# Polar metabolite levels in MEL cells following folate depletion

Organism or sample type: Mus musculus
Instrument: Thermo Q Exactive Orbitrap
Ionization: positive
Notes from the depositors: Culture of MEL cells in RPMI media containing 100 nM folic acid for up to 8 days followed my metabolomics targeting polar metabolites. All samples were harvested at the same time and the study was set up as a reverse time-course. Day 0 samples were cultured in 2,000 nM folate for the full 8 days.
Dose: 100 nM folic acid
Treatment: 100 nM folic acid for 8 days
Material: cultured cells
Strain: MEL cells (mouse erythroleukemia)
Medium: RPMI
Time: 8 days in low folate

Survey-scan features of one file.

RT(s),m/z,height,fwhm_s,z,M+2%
608,307.944,7.5e4,7,-,-
608,339.091,7.2e4,14,-,-
608,526.431,7.0e4,16,-,-
608,532.384,6.8e4,23,-,-
608,278.087,6.8e4,27,-,-
608,308.234,6.7e4,7,-,-
608,362.055,6.1e4,7,-,-
609,522.136,4.6e5,11,1,-
611,310.113,6.2e5,19,1,-
611,136.062,5.8e5,46,-,-
611,249.063,3.0e5,16,-,-
611,741.126,2.6e5,11,-,-
611,124.087,1.5e5,256,-,-
611,472.000,9.6e4,9,-,-
611,291.130,7.8e4,11,-,-
611,378.071,7.1e4,7,-,-
611,259.238,6.9e4,11,-,-
611,290.269,5.8e4,7,-,-
611,326.196,5.6e4,9,-,-
612,349.074,1.5e5,16,-,-
613,361.051,4.9e5,11,-,-
613,760.583,2.8e5,34,-,-
613,119.090,2.7e5,546,-,-
613,112.050,2.0e5,23,-,-
613,250.092,1.8e5,10,-,-
613,234.108,1.4e5,16,-,-
613,468.016,1.1e5,11,-,-
613,371.326,8.4e4,11,-,-
613,300.084,8.0e4,9,-,-
613,482.405,7.1e4,25,-,-
613,460.269,6.9e4,89,-,-
613,400.305,5.6e4,7,-,-
613,275.135,5.5e4,11,-,-
614,428.179,1.9e5,15,1,-
614,337.041,9.4e4,11,-,-
614,399.346,6.3e4,14,-,-
615,755.141,4.2e5,14,1,-
615,202.180,4.2e5,541,-,-
615,174.040,4.0e5,57,-,-
615,256.094,2.6e5,23,-,-
615,652.052,2.5e5,18,-,-
615,325.043,2.3e5,11,-,-
615,181.083,2.0e5,16,-,-
615,240.108,1.8e5,18,-,-
615,431.072,1.7e5,9,-,-
615,572.067,1.7e5,14,-,-
615,164.055,1.6e5,14,-,-
615,172.072,1.4e5,16,-,-
615,353.120,1.3e5,70,-,-
615,249.108,1.2e5,18,-,-
615,116.053,1.1e5,30,-,-
615,791.153,1.0e5,11,-,-
615,290.123,1.0e5,14,-,-
615,409.183,8.7e4,7,-,-
615,322.017,7.7e4,16,-,-
615,356.279,6.9e4,11,-,-
615,273.120,5.9e4,9,-,-
615,358.295,5.7e4,7,-,-
616,405.009,5.9e5,15,-,-
617,205.082,7.8e5,16,-,-
617,144.066,4.5e5,16,-,-
617,168.065,3.2e5,16,-,-
617,187.080,1.6e5,23,-,-
617,148.097,9.8e4,14,-,-
617,148.109,6.7e4,14,-,-
617,279.093,6.3e4,11,-,-
617,296.064,5.6e4,7,-,-
617,386.192,5.5e4,14,-,-
617,262.165,5.4e4,7,-,-
619,456.201,5.9e4,14,-,-
620,422.036,7.6e5,15,1,2
620,274.092,2.7e5,13,1,-
620,292.102,2.2e5,14,-,-
620,332.156,2.1e5,13,1,-
620,214.180,1.6e5,218,-,-
620,646.042,1.6e5,16,-,-
620,637.136,1.3e5,14,-,-
620,126.055,1.3e5,18,-,-
620,103.956,9.2e4,53,-,-
620,251.166,9.2e4,7,-,-
620,143.040,7.5e4,32,-,-
620,341.027,6.5e4,7,-,-
620,439.155,6.4e4,11,-,-
620,344.228,6.3e4,25,-,-
620,406.013,6.2e4,11,-,-
621,319.124,7.1e4,10,-,-
622,171.005,2.7e5,14,-,-
622,148.067,2.4e5,16,-,-
622,653.146,9.9e4,16,-,-
622,150.112,8.5e4,241,-,-
622,139.058,7.2e4,9,-,-
622,188.032,6.6e4,11,-,-
622,311.269,5.6e4,7,-,-
623,388.181,6.1e4,16,-,-
624,191.066,6.5e5,16,-,-
624,399.250,2.8e5,172,-,-
624,868.137,2.7e5,9,-,-
624,273.253,2.6e5,369,-,-
624,282.035,2.4e5,11,-,-
624,242.042,1.3e5,9,-,-
624,289.248,1.1e5,40,-,-
624,357.195,7.5e4,9,-,-
624,732.553,7.3e4,14,-,-
624,259.238,6.4e4,16,-,-
624,102.091,6.2e4,28,-,-
627,436.342,1.9e5,526,-,-
627,284.085,1.0e5,13,-,-
627,950.617,9.6e4,14,-,-
627,246.133,7.7e4,162,-,-
627,330.263,7.4e4,161,-,-
627,359.118,6.0e4,7,-,-
627,277.179,5.6e4,16,-,-
627,256.075,5.4e4,11,-,-
628,513.977,7.5e4,11,-,-
629,365.113,4.9e5,15,1,-
629,190.107,3.9e5,205,-,-
629,387.094,2.5e5,11,1,-
629,258.662,2.1e5,29,2,-
629,204.098,1.9e5,34,-,-
629,401.060,1.2e5,10,-,-
629,307.161,1.2e5,15,-,-
629,950.476,1.0e5,11,-,-
629,70.065,9.5e4,18,-,-
629,228.232,8.3e4,239,-,-
629,442.185,8.2e4,9,-,-
629,232.043,8.0e4,16,-,-
629,171.185,7.2e4,37,-,-
629,232.094,7.2e4,14,-,-
629,493.108,7.1e4,9,-,-
629,237.196,6.4e4,39,-,-
629,297.058,6.3e4,21,-,-
629,340.268,6.0e4,41,-,-
629,136.022,5.9e4,39,-,-
631,235.092,3.7e5,18,-,-
631,192.050,3.2e5,57,-,-
631,137.046,2.9e5,14,-,-
631,492.008,2.4e5,14,1,-
631,371.036,1.9e5,10,-,-
631,346.047,1.8e5,14,-,-
631,204.134,1.5e5,12,-,-
631,297.084,1.5e5,11,-,-
631,263.013,1.3e5,12,-,-
631,139.050,1.3e5,527,-,-
631,415.042,1.1e5,57,-,-
631,141.139,9.4e4,55,-,-
631,347.167,9.2e4,11,-,-
631,212.212,6.7e4,44,-,-
631,296.097,6.7e4,16,-,-
631,157.080,6.6e4,16,-,-
631,149.013,6.5e4,39,-,-
631,332.076,6.3e4,22,-,-
631,128.071,6.2e4,30,-,-
631,206.066,6.0e4,14,-,-
631,303.177,5.5e4,14,-,-
632,262.151,6.7e4,11,-,-
633,187.071,1.8e5,14,-,-
633,231.026,1.7e5,14,-,-
633,298.079,1.1e5,16,-,-
633,271.027,1.1e5,10,-,-
633,251.041,1.0e5,12,-,-
633,331.076,9.6e4,16,-,-
633,292.113,9.4e4,9,-,-
633,245.038,8.6e4,16,-,-
633,174.998,8.3e4,12,-,-
633,156.987,7.9e4,14,-,-
633,233.027,7.7e4,12,-,-
633,275.171,7.0e4,11,-,-
633,247.166,6.6e4,35,-,-
633,234.144,6.1e4,9,-,-
633,287.001,6.0e4,9,-,-
636,232.140,3.0e5,14,-,-
636,288.071,2.8e5,15,-,-
636,210.061,2.4e5,35,-,-
636,142.026,2.3e5,16,-,-
636,255.008,1.8e5,15,-,-
636,431.384,1.5e5,198,1,-
636,289.162,1.2e5,12,-,-
636,261.155,1.2e5,10,-,-
636,236.998,1.0e5,12,-,-
636,618.449,1.0e5,18,-,-
636,304.161,7.7e4,12,-,-
636,251.034,7.7e4,12,-,-
638,706.369,2.0e5,14,-,-
638,208.044,1.9e5,14,-,-
638,253.008,1.1e5,17,-,-
638,141.041,1.0e5,16,-,-
638,261.144,9.6e4,7,-,-
638,234.077,9.1e4,32,-,-
638,278.098,5.6e4,12,-,-
638,276.155,5.6e4,10,-,-
640,338.076,5.8e5,12,1,-
640,237.108,5.3e5,48,-,-
640,186.062,3.1e5,16,-,-
640,706.082,2.2e5,37,-,-
640,705.939,1.3e5,32,-,-
640,97.028,9.1e4,16,-,-
640,213.016,8.7e4,14,-,-
640,248.053,6.9e4,18,-,-
640,158.081,5.5e4,28,-,-
640,146.081,5.4e4,23,-,-
